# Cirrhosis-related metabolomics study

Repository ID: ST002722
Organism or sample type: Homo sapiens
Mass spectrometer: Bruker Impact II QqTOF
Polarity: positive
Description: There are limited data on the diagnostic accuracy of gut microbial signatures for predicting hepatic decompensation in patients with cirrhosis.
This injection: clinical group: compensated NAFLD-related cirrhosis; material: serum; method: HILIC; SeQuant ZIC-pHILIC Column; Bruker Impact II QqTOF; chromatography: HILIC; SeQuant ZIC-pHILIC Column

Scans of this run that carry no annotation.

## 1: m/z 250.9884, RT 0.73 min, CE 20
196.965 86
223.976 80
241.988 100
250.986 46

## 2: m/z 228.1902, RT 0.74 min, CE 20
81.070 63
95.085 100

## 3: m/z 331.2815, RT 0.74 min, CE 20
91.055 100
149.023 40

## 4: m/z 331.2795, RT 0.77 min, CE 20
91.055 100
149.024 58

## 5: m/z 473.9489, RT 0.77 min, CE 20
473.959 100

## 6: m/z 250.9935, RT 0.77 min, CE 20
196.964 51
223.976 100
241.986 91

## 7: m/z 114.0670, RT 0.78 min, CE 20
70.065 100
114.066 96

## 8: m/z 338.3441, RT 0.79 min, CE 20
90.055 100
338.339 92

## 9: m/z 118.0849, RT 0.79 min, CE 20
72.081 100

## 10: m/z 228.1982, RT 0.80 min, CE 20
81.070 69
95.086 100

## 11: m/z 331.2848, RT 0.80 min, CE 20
91.054 100
149.023 32

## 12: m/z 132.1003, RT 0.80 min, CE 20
86.096 100

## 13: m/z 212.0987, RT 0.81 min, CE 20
212.095 100

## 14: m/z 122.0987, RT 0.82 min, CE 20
122.097 100

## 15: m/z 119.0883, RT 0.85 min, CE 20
72.081 100

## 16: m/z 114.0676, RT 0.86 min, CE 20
70.066 95
114.067 100

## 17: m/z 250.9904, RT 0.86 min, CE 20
196.965 50
223.975 100
241.987 90
250.987 39

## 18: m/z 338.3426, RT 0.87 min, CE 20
83.086 64
90.055 51
338.343 100

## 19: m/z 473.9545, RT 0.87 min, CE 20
114.067 100

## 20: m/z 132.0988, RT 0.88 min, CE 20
86.097 100
89.071 20

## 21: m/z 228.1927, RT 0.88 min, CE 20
81.070 56
95.085 100

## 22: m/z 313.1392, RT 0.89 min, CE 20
91.055 100
149.023 18
311.197 28

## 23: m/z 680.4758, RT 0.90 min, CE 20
607.390 21
608.395 10
663.452 100
664.456 52
665.463 13

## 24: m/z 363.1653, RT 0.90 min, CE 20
114.066 100

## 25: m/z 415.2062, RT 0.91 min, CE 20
119.086 100

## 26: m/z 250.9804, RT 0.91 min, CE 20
196.965 60
223.976 81
241.987 100

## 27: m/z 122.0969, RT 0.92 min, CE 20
122.097 100

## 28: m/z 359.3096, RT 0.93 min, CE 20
163.074 100

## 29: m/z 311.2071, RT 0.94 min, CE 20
91.054 100
149.022 20

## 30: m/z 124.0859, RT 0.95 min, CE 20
84.044 100
122.097 93

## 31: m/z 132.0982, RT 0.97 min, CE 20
86.096 100

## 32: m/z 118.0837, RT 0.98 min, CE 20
70.065 28
72.081 100

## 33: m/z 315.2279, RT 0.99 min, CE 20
91.054 100
149.023 31
315.232 26

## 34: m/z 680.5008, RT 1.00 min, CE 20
607.394 22
608.398 13
663.454 100
664.458 45
665.464 12

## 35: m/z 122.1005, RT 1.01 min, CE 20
122.097 100

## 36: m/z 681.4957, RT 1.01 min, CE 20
607.391 17
663.454 100
664.459 45
665.458 9

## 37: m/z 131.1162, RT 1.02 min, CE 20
86.097 100
89.071 25

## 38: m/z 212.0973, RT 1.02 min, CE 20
89.060 85
212.094 100

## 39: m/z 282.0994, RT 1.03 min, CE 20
73.029 93
282.101 100

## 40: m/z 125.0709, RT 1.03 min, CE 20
84.044 99
125.071 100

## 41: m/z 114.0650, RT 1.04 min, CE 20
70.065 87
114.065 100

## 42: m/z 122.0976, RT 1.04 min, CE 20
122.096 100

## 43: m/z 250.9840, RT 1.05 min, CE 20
196.966 49
223.976 76
241.987 100
250.988 51

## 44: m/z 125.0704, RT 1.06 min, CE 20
125.071 100

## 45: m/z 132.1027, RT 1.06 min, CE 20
86.097 100

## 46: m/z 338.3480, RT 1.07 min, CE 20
90.055 100

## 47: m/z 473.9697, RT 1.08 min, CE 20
473.957 100

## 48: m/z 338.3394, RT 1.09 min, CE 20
90.055 100
338.343 84

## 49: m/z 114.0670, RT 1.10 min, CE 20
70.065 84
114.066 100

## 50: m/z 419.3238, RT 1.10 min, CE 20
171.137 100

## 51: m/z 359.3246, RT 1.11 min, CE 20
163.076 100
